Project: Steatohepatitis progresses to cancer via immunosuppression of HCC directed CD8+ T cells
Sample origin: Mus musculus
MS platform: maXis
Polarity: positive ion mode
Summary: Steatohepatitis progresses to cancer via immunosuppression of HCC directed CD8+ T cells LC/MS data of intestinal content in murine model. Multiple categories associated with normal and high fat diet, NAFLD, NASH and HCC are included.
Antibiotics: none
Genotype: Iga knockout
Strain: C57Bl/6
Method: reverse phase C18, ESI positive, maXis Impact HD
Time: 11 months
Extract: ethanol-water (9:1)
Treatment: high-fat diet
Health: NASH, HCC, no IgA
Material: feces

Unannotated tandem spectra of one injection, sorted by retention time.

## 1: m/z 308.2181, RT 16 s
MZ | height
----- | -----
96.0417 | 14
112.1094 | 14
112.8573 | 13
112.8955 | 36
128.0685 | 28
130.1179 | 13
165.9585 | 19
175.1196 | 33
180.0012 | 13
216.1226 | 24
219.0297 | 14
223.0223 | 22
225.1275 | 20
226.0300 | 14
231.9362 | 14
237.1451 | 15
242.9241 | 22
308.2164 | 100

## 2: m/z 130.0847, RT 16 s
MZ | height
----- | -----
84.0404 | 7
84.0761 | 40
85.0745 | 6
112.1065 | 8
130.0842 | 100

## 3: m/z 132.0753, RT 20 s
MZ | height
----- | -----
86.0937 | 92
87.0236 | 2
87.0972 | 3
90.0522 | 15
132.0752 | 100

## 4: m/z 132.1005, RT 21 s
MZ | height
----- | -----
86.0936 | 98
87.0973 | 4
90.0522 | 4
132.1003 | 100

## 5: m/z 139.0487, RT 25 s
MZ | height
----- | -----
82.0496 | 1
85.0058 | 1
93.0452 | 1
95.0509 | 1
96.0394 | 1
97.0348 | 1
101.0462 | 1
111.0349 | 1
116.9815 | 1
121.0385 | 22
122.0415 | 1
134.9718 | 1
139.0482 | 100

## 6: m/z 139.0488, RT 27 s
MZ | height
----- | -----
93.0379 | 1
94.0482 | 1
95.0559 | 3
109.0607 | 1
116.9793 | 1
120.0353 | 1
121.0377 | 15
122.0453 | 2
134.9881 | 1
137.0455 | 1
139.0481 | 100

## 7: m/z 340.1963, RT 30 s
MZ | height
----- | -----
86.0934 | 23
119.0822 | 2
132.1002 | 100
133.1025 | 15
138.0521 | 2
159.0249 | 11
165.0537 | 3
165.1004 | 2
167.0319 | 3
184.0709 | 2
198.0522 | 3
216.0990 | 2
235.0175 | 3
260.9928 | 3
274.1537 | 2
308.1108 | 2
320.1331 | 3
331.2222 | 3

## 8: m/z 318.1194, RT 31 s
MZ | height
----- | -----
86.0938 | 11
123.0426 | 11
132.0975 | 10
136.0726 | 14
137.0440 | 100
147.0492 | 8
165.0516 | 29
166.0637 | 6
171.0723 | 7
182.0801 | 56
183.0834 | 8
185.1343 | 6
189.1237 | 7
196.0921 | 7
201.0637 | 7
280.1109 | 6
316.1035 | 5
316.1373 | 52

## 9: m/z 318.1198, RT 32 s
MZ | height
----- | -----
119.0334 | 11
119.0494 | 7
129.0997 | 8
130.0825 | 9
132.0948 | 7
136.0758 | 20
137.0437 | 100
138.0474 | 7
143.1132 | 15
147.0443 | 8
165.0515 | 17
167.9682 | 7
182.0785 | 58
183.0811 | 16
189.1226 | 10
236.1244 | 7
299.1676 | 7
316.1348 | 69

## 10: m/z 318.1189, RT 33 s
MZ | height
----- | -----
86.0938 | 10
116.0656 | 10
129.0986 | 15
130.0847 | 10
132.0983 | 24
136.0741 | 11
137.0439 | 100
143.1163 | 28
147.1130 | 16
154.0792 | 10
165.0501 | 13
182.0784 | 40
184.0958 | 11
187.1062 | 11
189.1208 | 10
196.0930 | 13
316.1365 | 88
316.1904 | 10

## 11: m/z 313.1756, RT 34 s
MZ | height
----- | -----
86.0952 | 9
104.0502 | 4
119.0473 | 11
123.0426 | 5
132.1000 | 38
133.1029 | 4
136.0743 | 29
150.0516 | 4
165.0543 | 35
166.0553 | 6
182.0803 | 100
183.0832 | 10
230.0830 | 4
250.1079 | 3
276.0883 | 16
294.1007 | 38
296.1096 | 12
311.2967 | 6

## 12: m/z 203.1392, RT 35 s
MZ | height
----- | -----
85.0116 | 31
86.0577 | 17
86.0936 | 100
102.0347 | 22
104.0474 | 19
129.0990 | 22
139.9985 | 18
144.0627 | 31
147.1088 | 27
156.1393 | 17
158.1284 | 18
171.0874 | 18
172.1063 | 21
175.1219 | 18
179.0340 | 18
186.0821 | 42
201.1233 | 21
203.1423 | 54

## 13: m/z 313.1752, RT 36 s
MZ | height
----- | -----
81.0673 | 3
86.0933 | 6
119.0465 | 4
121.0639 | 3
123.0415 | 16
132.0995 | 36
136.0740 | 39
147.0434 | 5
165.0533 | 32
166.0580 | 5
182.0795 | 100
183.0873 | 9
276.0953 | 4
278.0995 | 4
294.1011 | 12
296.1128 | 8
297.1151 | 3
311.2932 | 9

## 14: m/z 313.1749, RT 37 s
MZ | height
----- | -----
86.0949 | 6
119.0463 | 6
123.0407 | 10
132.1004 | 62
135.1167 | 4
136.0740 | 39
147.0435 | 5
165.0529 | 21
182.0475 | 4
182.0803 | 100
183.0795 | 6
247.2426 | 4
265.2539 | 6
276.0855 | 5
278.1003 | 10
294.1031 | 17
296.1144 | 20
311.2924 | 10

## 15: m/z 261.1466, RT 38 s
MZ | height
----- | -----
86.0938 | 30
101.0722 | 1
126.0519 | 1
131.0569 | 5
132.1004 | 100
133.1022 | 5
140.1070 | 2
142.0820 | 2
147.0756 | 6
162.0608 | 2
182.1187 | 7
200.0995 | 2
200.1276 | 18
210.1140 | 3
218.1349 | 5
228.1217 | 11
246.1332 | 25
261.1427 | 4

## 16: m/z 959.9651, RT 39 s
MZ | height
----- | -----
227.0971 | 6
264.1407 | 5
283.3326 | 5
294.1672 | 5
326.1348 | 5
336.0163 | 5
344.0636 | 6
417.2377 | 5
516.2673 | 5
585.6921 | 10
616.1865 | 5
654.1136 | 7
725.8482 | 5
766.6335 | 5
785.2901 | 5
826.2299 | 7
957.9991 | 7
959.9713 | 100

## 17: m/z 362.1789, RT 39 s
MZ | height
----- | -----
99.0450 | 12
132.1008 | 39
136.0739 | 17
137.0781 | 12
154.0282 | 13
182.0770 | 37
185.0749 | 20
214.1211 | 16
227.0637 | 17
231.0824 | 100
240.0590 | 14
276.1444 | 13
320.2147 | 13
337.2102 | 21
343.1570 | 16
345.1799 | 16
360.2070 | 17
360.2417 | 17

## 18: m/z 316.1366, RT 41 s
MZ | height
----- | -----
115.0564 | 9
132.0955 | 9
136.0703 | 12
143.0285 | 8
166.0540 | 7
183.0786 | 10
196.0912 | 10
202.0686 | 6
217.1160 | 9
228.1294 | 8
250.1099 | 23
251.1188 | 8
268.1152 | 6
279.1081 | 12
296.1112 | 46
297.1216 | 16
314.1231 | 9
316.1376 | 100

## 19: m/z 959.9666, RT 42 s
MZ | height
----- | -----
175.0775 | 5
218.1173 | 6
228.1776 | 5
251.0658 | 4
294.1501 | 5
316.1405 | 11
341.0559 | 4
384.0049 | 6
408.1531 | 5
444.0287 | 6
520.1415 | 5
532.9368 | 7
662.2216 | 5
769.6196 | 5
942.3604 | 6
957.9556 | 6
958.0124 | 5
959.9619 | 100

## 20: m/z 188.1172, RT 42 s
MZ | height
----- | -----
84.0795 | 47
86.0940 | 100
89.0413 | 12
117.1009 | 14
130.0826 | 31
135.9981 | 17
142.0838 | 13
142.1184 | 34
147.1151 | 30
155.1206 | 14
158.1073 | 32
159.1120 | 12
166.0890 | 20
170.1238 | 15
171.0988 | 12
171.9247 | 19
173.0526 | 11
175.1218 | 12

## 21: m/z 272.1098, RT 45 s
MZ | height
----- | -----
133.0301 | 7
147.1143 | 5
152.9015 | 6
175.1188 | 17
187.0732 | 6
192.9957 | 7
195.0894 | 6
197.1275 | 14
199.1117 | 6
215.1074 | 10
243.1347 | 8
248.0164 | 13
252.0860 | 6
252.9422 | 8
255.1294 | 11
265.1490 | 8
266.1287 | 7
272.1106 | 100

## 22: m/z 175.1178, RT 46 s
MZ | height
----- | -----
84.0783 | 10
84.9550 | 4
113.0625 | 7
116.0725 | 12
116.9829 | 4
118.0838 | 5
121.0899 | 5
128.1049 | 5
130.0976 | 9
132.0461 | 9
132.9545 | 8
148.0033 | 6
150.9688 | 14
155.9691 | 10
159.0744 | 28
165.0379 | 6
169.0364 | 4
175.1178 | 100

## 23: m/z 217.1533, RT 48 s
MZ | height
----- | -----
86.0937 | 28
99.0367 | 9
118.0846 | 13
130.0846 | 11
143.1157 | 14
144.0872 | 8
155.9713 | 32
159.0606 | 12
171.1505 | 16
173.9834 | 33
174.9767 | 9
186.1243 | 8
192.9756 | 15
195.0163 | 9
199.0867 | 17
211.0881 | 9
212.1176 | 10
217.1536 | 100

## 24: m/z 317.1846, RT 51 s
MZ | height
----- | -----
98.0642 | 51
116.0656 | 54
129.0983 | 74
147.0655 | 64
147.1122 | 100
185.0941 | 75
200.1051 | 50
201.0598 | 61
201.0785 | 47
217.1172 | 55
229.1175 | 63
236.1275 | 47
247.0293 | 53
269.1301 | 49
300.1573 | 54
301.6878 | 53
315.0625 | 51
315.1638 | 74

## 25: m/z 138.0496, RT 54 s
MZ | height
----- | -----
82.0291 | 27
89.0562 | 38
94.0376 | 23
96.9936 | 40
110.0302 | 18
116.9930 | 35
121.0375 | 36
138.0532 | 100

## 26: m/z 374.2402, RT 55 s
MZ | height
----- | -----
84.0782 | 30
101.1059 | 12
129.0691 | 18
130.0492 | 16
143.1193 | 16
147.1087 | 20
153.1007 | 12
173.1282 | 17
189.1199 | 15
204.0922 | 12
215.0374 | 12
228.1339 | 21
257.0089 | 13
297.1551 | 13
299.1811 | 15
314.0154 | 13
372.1841 | 16
374.2379 | 100

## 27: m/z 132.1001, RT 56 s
MZ | height
----- | -----
86.0941 | 100
86.9514 | 2
87.0929 | 3
90.0512 | 6
97.0616 | 3
128.9974 | 2
132.0999 | 85

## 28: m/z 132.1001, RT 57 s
MZ | height
----- | -----
84.9552 | 5
86.0652 | 2
86.0943 | 100
87.0962 | 3
88.0371 | 2
90.0550 | 4
97.0290 | 3
103.0513 | 6
120.9837 | 2
132.1007 | 67

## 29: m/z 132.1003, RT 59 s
MZ | height
----- | -----
84.0136 | 2
84.9487 | 3
86.0940 | 89
87.0990 | 4
90.0526 | 2
103.0516 | 8
104.0564 | 4
105.0444 | 2
113.9410 | 2
114.0631 | 2
120.0255 | 3
132.1004 | 100

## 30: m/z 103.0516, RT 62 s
MZ | height
----- | -----
77.0351 | 5
84.9553 | 7
95.0469 | 5
103.0518 | 100

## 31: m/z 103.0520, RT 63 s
MZ | height
----- | -----
77.0374 | 8
84.9593 | 4
103.0521 | 100

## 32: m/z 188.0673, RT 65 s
MZ | height
----- | -----
84.0422 | 8
86.0913 | 33
130.0847 | 4
132.0983 | 4
143.1150 | 6
145.0633 | 5
147.1127 | 9
151.0737 | 4
158.1026 | 6
159.0136 | 4
159.9657 | 7
168.9155 | 4
169.0450 | 5
169.0780 | 6
169.1189 | 7
179.0383 | 5
179.1210 | 9
188.0674 | 100

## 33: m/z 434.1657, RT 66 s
MZ | height
----- | -----
84.0781 | 2
115.0520 | 2
119.0348 | 3
120.0804 | 3
133.0491 | 2
137.0440 | 100
138.0475 | 4
155.0763 | 2
169.0964 | 2
189.0026 | 2
269.0884 | 14
272.1112 | 4
290.1345 | 2
378.0688 | 2
386.0927 | 2
432.1996 | 2
432.2534 | 2
434.1610 | 19

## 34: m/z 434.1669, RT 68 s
MZ | height
----- | -----
120.0815 | 4
137.0444 | 100
138.0484 | 5
149.0225 | 2
152.0547 | 5
166.0897 | 4
169.0976 | 3
253.1140 | 2
268.0711 | 2
269.0893 | 24
272.1123 | 4
286.0588 | 2
372.1024 | 2
415.1719 | 2
417.1643 | 2
432.2014 | 2
432.2696 | 6
434.1615 | 29

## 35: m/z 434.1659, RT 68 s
MZ | height
----- | -----
95.0479 | 2
119.0317 | 4
126.0403 | 2
129.1010 | 2
137.0455 | 100
138.0510 | 7
147.0735 | 4
154.0698 | 2
175.1087 | 2
240.0501 | 3
250.2286 | 2
256.1004 | 3
269.0878 | 21
270.0862 | 3
272.1092 | 9
323.1600 | 3
432.2568 | 6
434.1650 | 45

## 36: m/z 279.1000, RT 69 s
MZ | height
----- | -----
84.0419 | 29
98.1004 | 12
102.0536 | 16
104.0541 | 19
116.0713 | 17
120.0754 | 21
130.0483 | 24
133.0303 | 17
134.0341 | 16
147.1107 | 18
150.0560 | 100
151.0570 | 17
202.8681 | 15
242.1398 | 35
260.1483 | 61
262.0789 | 19
262.1263 | 19
279.0973 | 100

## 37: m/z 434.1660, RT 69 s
MZ | height
----- | -----
137.0446 | 100
138.0452 | 6
144.9807 | 4
153.0363 | 4
166.0766 | 5
187.1067 | 3
269.0894 | 24
272.1133 | 3
273.1086 | 3
287.1117 | 3
369.1166 | 6
387.1220 | 3
392.1740 | 3
432.1038 | 3
432.1844 | 4
432.2483 | 5
432.2837 | 7
434.1699 | 62

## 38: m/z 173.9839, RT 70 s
MZ | height
----- | -----
84.9595 | 29
86.0935 | 29
101.1055 | 27
111.9821 | 43
112.0821 | 49
116.0709 | 26
129.1037 | 50
130.0810 | 34
132.9540 | 31
142.9530 | 55
147.1119 | 33
150.9737 | 26
155.0306 | 59
155.9676 | 48
159.0719 | 46
165.1123 | 37
171.0500 | 27
173.9820 | 100

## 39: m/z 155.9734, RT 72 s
MZ | height
----- | -----
98.9692 | 9
109.0633 | 18
110.0699 | 25
111.9802 | 56
113.9667 | 16
116.9871 | 23
128.1038 | 16
129.9900 | 17
132.9544 | 100
137.1078 | 29
139.0427 | 16
139.9966 | 15
142.0652 | 10
150.9649 | 41
155.9705 | 76

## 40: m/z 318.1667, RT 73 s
MZ | height
----- | -----
86.0920 | 25
118.0840 | 16
130.0504 | 26
147.0726 | 42
157.1316 | 23
175.1207 | 17
189.1196 | 23
195.0731 | 18
197.1274 | 26
200.0985 | 34
201.0864 | 37
219.1034 | 25
229.1166 | 26
268.9412 | 16
299.1645 | 47
316.1389 | 32
316.1873 | 100
318.1684 | 67

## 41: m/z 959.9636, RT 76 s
MZ | height
----- | -----
137.0410 | 13
236.0271 | 15
279.1138 | 16
306.0649 | 14
346.2682 | 13
350.0053 | 13
380.4606 | 13
386.2111 | 11
393.1139 | 14
404.8817 | 12
520.1104 | 16
559.0544 | 15
627.6315 | 16
669.1768 | 12
678.6453 | 15
679.0219 | 13
793.2028 | 14
959.9617 | 100

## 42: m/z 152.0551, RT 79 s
MZ | height
----- | -----
97.9672 | 6
108.0596 | 3
109.0466 | 8
110.0090 | 10
130.0832 | 7
135.0300 | 19
136.0126 | 8
142.9509 | 7
152.0569 | 100

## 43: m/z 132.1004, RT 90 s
MZ | height
----- | -----
76.0337 | 2
85.0418 | 1
86.0930 | 57
86.1232 | 2
87.0966 | 7
90.0554 | 2
90.9450 | 2
91.0578 | 1
93.0158 | 2
116.0721 | 2
117.1227 | 2
119.9899 | 2
130.0637 | 2
132.1002 | 100

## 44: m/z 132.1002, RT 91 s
MZ | height
----- | -----
76.9997 | 1
86.0935 | 97
87.0954 | 5
96.0721 | 1
104.0043 | 2
113.9624 | 1
115.0488 | 2
116.0477 | 2
120.0217 | 1
130.0831 | 2
132.0999 | 100

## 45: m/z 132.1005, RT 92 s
MZ | height
----- | -----
86.0672 | 2
86.0941 | 77
87.0938 | 5
90.0521 | 7
92.0474 | 2
103.0531 | 2
104.0044 | 2
113.9593 | 2
116.0696 | 2
132.1000 | 100

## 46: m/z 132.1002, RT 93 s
MZ | height
----- | -----
86.0933 | 100
87.0257 | 2
87.0996 | 2
90.0531 | 4
93.0179 | 2
97.0428 | 2
111.0194 | 2
113.9594 | 3
116.0660 | 1
116.9827 | 2
122.0601 | 2
132.0999 | 86

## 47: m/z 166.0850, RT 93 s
MZ | height
----- | -----
84.0682 | 2
84.9576 | 4
107.0499 | 1
108.0509 | 1
110.0312 | 3
120.0789 | 100
121.0805 | 9
123.0381 | 2
131.0458 | 6
131.0716 | 1
143.0312 | 2
143.9935 | 4
149.0617 | 6
150.0762 | 2
154.0431 | 1
156.0406 | 1
162.0116 | 3
166.0850 | 67

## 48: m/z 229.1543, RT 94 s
MZ | height
----- | -----
84.0790 | 7
86.0938 | 21
91.0575 | 5
129.0968 | 18
137.1023 | 5
139.0879 | 6
149.0780 | 5
154.1020 | 5
157.1349 | 5
165.8158 | 5
166.0532 | 5
173.1277 | 6
183.1150 | 9
205.1351 | 9
211.1404 | 6
212.1175 | 6
221.0942 | 7
229.1550 | 100

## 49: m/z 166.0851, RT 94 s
MZ | height
----- | -----
84.0793 | 3
103.0529 | 2
107.0479 | 2
110.0349 | 1
112.1089 | 1
120.0792 | 100
121.0833 | 7
136.0294 | 1
140.0428 | 1
142.0177 | 1
143.9935 | 4
147.1092 | 1
149.0597 | 3
150.0915 | 1
162.0026 | 2
166.0854 | 46

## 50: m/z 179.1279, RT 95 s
MZ | height
----- | -----
84.0775 | 16
86.0940 | 100
88.1037 | 2
101.1040 | 4
102.1077 | 3
116.9867 | 3
118.9392 | 3
119.0518 | 3
129.1019 | 5
130.0865 | 7
132.1014 | 3
147.1140 | 32
148.1196 | 3
153.0404 | 3
156.1250 | 3
157.1329 | 3
165.1388 | 3
179.1278 | 77

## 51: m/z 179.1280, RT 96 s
MZ | height
----- | -----
84.0778 | 13
85.0804 | 3
86.0932 | 69
91.0515 | 4
122.0629 | 3
123.0810 | 4
129.0996 | 4
130.0810 | 8
140.0873 | 4
147.1163 | 12
152.0652 | 3
155.0274 | 4
156.1263 | 3
158.1184 | 3
162.9464 | 3
165.1136 | 4
175.1182 | 6
179.1292 | 100

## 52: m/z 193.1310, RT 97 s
MZ | height
----- | -----
84.0786 | 4
86.0933 | 100
87.0937 | 6
100.0733 | 3
112.0850 | 5
112.1111 | 3
116.0702 | 3
130.0930 | 3
135.0437 | 8
147.0805 | 4
150.1008 | 3
150.1252 | 3
158.0906 | 8
167.1183 | 4
170.1258 | 8
175.1186 | 45
185.1033 | 4
193.1317 | 46

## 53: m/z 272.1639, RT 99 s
MZ | height
----- | -----
84.0782 | 42
86.0933 | 100
87.0980 | 19
116.0683 | 27
127.0850 | 18
129.0996 | 60
130.0831 | 22
143.1162 | 24
147.1113 | 19
157.1311 | 61
175.1160 | 66
185.1293 | 53
204.1353 | 18
215.1396 | 36
236.1505 | 53
244.1651 | 22
265.1651 | 18
266.1593 | 17

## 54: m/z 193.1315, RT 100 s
MZ | height
----- | -----
84.0763 | 4
86.0931 | 100
87.0936 | 4
112.0853 | 4
115.0457 | 4
116.0471 | 4
120.0792 | 7
130.0874 | 4
132.1004 | 6
135.0397 | 6
140.0750 | 5
158.0871 | 8
164.9815 | 4
170.0601 | 6
170.1305 | 10
173.0247 | 4
175.1202 | 39
193.1318 | 58

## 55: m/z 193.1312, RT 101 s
MZ | height
----- | -----
86.0932 | 100
87.0978 | 9
112.0854 | 4
115.0866 | 3
116.0660 | 5
120.0795 | 6
129.0984 | 7
130.0892 | 4
135.0425 | 7
140.0823 | 5
147.1154 | 4
148.9882 | 4
159.0894 | 4
172.1205 | 5
175.1169 | 36
176.1195 | 7
185.0975 | 5
193.1325 | 44

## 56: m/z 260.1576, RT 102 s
MZ | height
----- | -----
84.0778 | 43
86.0934 | 100
90.0514 | 34
102.0527 | 22
120.0790 | 57
129.0992 | 26
130.0867 | 29
132.0990 | 32
143.1173 | 38
171.1133 | 57
172.1136 | 23
175.1198 | 32
197.1243 | 20
214.1424 | 22
242.1437 | 22
243.1332 | 21
244.1318 | 18
251.1499 | 50

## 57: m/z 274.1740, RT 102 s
MZ | height
----- | -----
84.0406 | 23
84.0779 | 25
86.0943 | 100
88.0373 | 12
136.0744 | 15
147.1111 | 16
157.1329 | 63
158.1359 | 13
173.1299 | 11
175.1185 | 31
185.1273 | 67
186.1259 | 12
203.1392 | 26
230.1382 | 15
256.1461 | 23
265.1534 | 28
272.1615 | 30
274.1777 | 33

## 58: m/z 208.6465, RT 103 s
MZ | height
----- | -----
84.0424 | 5
84.0787 | 26
85.0800 | 8
86.0926 | 55
113.0580 | 8
115.0834 | 8
120.0772 | 7
129.1001 | 100
130.0870 | 35
137.0378 | 5
143.1153 | 23
144.1161 | 10
147.1115 | 52
149.0590 | 5
157.0943 | 26
175.1187 | 6
180.1364 | 16
205.1388 | 6

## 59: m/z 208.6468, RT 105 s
MZ | height
----- | -----
84.0781 | 44
86.0940 | 60
120.0781 | 7
129.1004 | 100
130.0848 | 21
139.0858 | 6
141.1022 | 9
143.1135 | 17
147.1101 | 38
148.1187 | 7
149.1268 | 6
157.0960 | 12
159.0930 | 8
175.1195 | 12
187.1204 | 6
200.1178 | 17
201.1157 | 7
203.1295 | 5

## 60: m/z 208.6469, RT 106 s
MZ | height
----- | -----
84.0774 | 11
86.0938 | 38
126.0191 | 5
127.0861 | 6
129.0997 | 100
130.0850 | 41
130.1044 | 15
132.0633 | 5
143.1149 | 38
147.1102 | 46
148.1184 | 6
157.0952 | 26
159.0952 | 5
171.1128 | 6
175.1164 | 5
180.1360 | 12
195.7645 | 5
200.0981 | 5

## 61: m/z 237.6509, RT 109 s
MZ | height
----- | -----
84.0777 | 39
86.0936 | 100
120.0777 | 31
127.0848 | 9
129.1000 | 57
130.0853 | 10
147.1127 | 25
150.0527 | 8
159.1159 | 9
167.1155 | 8
173.1267 | 17
175.1193 | 17
183.1095 | 8
185.1026 | 10
189.1684 | 8
201.1272 | 9
230.7593 | 8
236.1449 | 13

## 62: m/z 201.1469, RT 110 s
MZ | height
----- | -----
86.0936 | 100
87.0944 | 4
98.9748 | 4
114.1007 | 3
115.0832 | 4
116.0688 | 9
129.1033 | 5
130.0956 | 7
138.0622 | 4
156.1103 | 5
158.0888 | 6
165.1096 | 3
175.1184 | 43
176.1212 | 5
177.1155 | 3
195.9692 | 3
199.1792 | 8
201.1466 | 68

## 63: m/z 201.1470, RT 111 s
MZ | height
----- | -----
84.0762 | 5
86.0937 | 100
87.0965 | 7
112.0844 | 6
115.0874 | 3
116.0707 | 6
118.0653 | 3
129.0997 | 3
130.0923 | 4
136.9510 | 3
146.0559 | 3
156.1079 | 5
158.0900 | 4
175.1188 | 37
176.1220 | 6
185.1022 | 5
188.0690 | 6
201.1469 | 75

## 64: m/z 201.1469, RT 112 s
MZ | height
----- | -----
83.0501 | 6
84.0784 | 23
86.0934 | 100
98.9788 | 7
102.0550 | 5
103.0358 | 5
120.9471 | 7
129.1042 | 13
130.1060 | 6
156.1068 | 5
157.1178 | 6
158.0896 | 8
175.1171 | 44
175.1468 | 6
188.0676 | 14
191.1203 | 6
194.1211 | 5
201.1462 | 43

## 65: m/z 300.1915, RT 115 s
MZ | height
----- | -----
86.0937 | 33
116.0677 | 4
129.1021 | 6
147.1115 | 4
169.0958 | 7
175.1178 | 6
183.1498 | 8
187.1071 | 100
188.1124 | 9
201.1247 | 5
211.1430 | 20
213.1316 | 4
213.1608 | 7
272.1699 | 9
285.1628 | 4
292.1553 | 6
294.1478 | 4
300.1926 | 81

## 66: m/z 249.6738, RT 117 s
MZ | height
----- | -----
84.0782 | 4
86.0939 | 100
87.0971 | 5
112.0851 | 6
115.0847 | 5
116.0716 | 2
129.1007 | 4
130.0962 | 4
140.0810 | 7
157.1075 | 2
158.0920 | 8
175.1180 | 41
176.1191 | 4
185.1027 | 3
199.1803 | 86
200.1825 | 12
227.1750 | 34
228.1777 | 4

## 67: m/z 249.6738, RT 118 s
MZ | height
----- | -----
84.0782 | 2
86.0937 | 100
87.0966 | 6
112.0849 | 2
115.0845 | 2
116.0680 | 3
130.0968 | 2
140.0800 | 4
158.0910 | 5
175.1175 | 35
176.1205 | 3
185.1048 | 1
193.1302 | 1
199.1797 | 95
200.1831 | 13
212.1388 | 2
227.1747 | 38
228.1780 | 7

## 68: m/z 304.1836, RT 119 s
MZ | height
----- | -----
84.0783 | 37
86.0933 | 100
110.0686 | 23
116.0702 | 29
120.0790 | 24
125.0575 | 21
129.0999 | 56
130.0837 | 29
136.0739 | 38
145.0950 | 39
171.1108 | 20
173.0896 | 59
175.1196 | 28
185.1633 | 43
213.1598 | 31
233.1492 | 41
272.1706 | 57
293.1754 | 28

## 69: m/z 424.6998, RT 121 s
MZ | height
----- | -----
84.0783 | 7
86.0935 | 6
120.0788 | 79
121.0813 | 6
129.0991 | 12
136.0744 | 6
175.1189 | 8
191.1170 | 21
219.1120 | 17
220.1166 | 5
255.1434 | 12
288.0829 | 10
343.2068 | 12
387.1786 | 7
405.1914 | 7
422.2112 | 10
423.1975 | 20
424.6990 | 100

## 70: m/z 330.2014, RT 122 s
MZ | height
----- | -----
84.0788 | 21
86.0939 | 34
136.0762 | 14
147.1117 | 13
171.1133 | 19
175.1187 | 30
199.1060 | 14
212.1277 | 16
217.1176 | 27
229.1534 | 49
230.1401 | 13
272.1712 | 30
312.6900 | 100
313.1901 | 54
321.6967 | 63
322.1956 | 21
328.1888 | 15
330.2036 | 95

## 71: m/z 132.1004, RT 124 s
MZ | height
----- | -----
86.0932 | 87
87.0991 | 3
90.0521 | 7
103.0165 | 2
110.0197 | 3
113.9602 | 5
132.1005 | 100

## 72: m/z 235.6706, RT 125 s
MZ | height
----- | -----
84.0782 | 17
86.0937 | 100
90.0532 | 5
107.0424 | 6
110.0700 | 6
129.0978 | 24
130.0844 | 12
147.1147 | 16
188.0788 | 6
192.0711 | 8
199.1813 | 29
208.0622 | 17
226.1551 | 11
227.1369 | 6
227.1787 | 15
228.1778 | 9
234.0778 | 8
234.1066 | 5

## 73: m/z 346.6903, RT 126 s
MZ | height
----- | -----
86.0937 | 18
110.0704 | 16
118.0844 | 51
129.1004 | 14
130.0636 | 11
136.0746 | 39
159.0889 | 16
201.1230 | 28
229.1178 | 64
261.1231 | 13
288.1500 | 13
303.1452 | 85
304.1500 | 12
320.1722 | 61
321.1724 | 12
337.6851 | 40
338.1854 | 14
346.6906 | 100

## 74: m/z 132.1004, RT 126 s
MZ | height
----- | -----
86.0940 | 100
87.0997 | 6
90.0524 | 7
113.9597 | 14
123.0442 | 1
132.0995 | 37
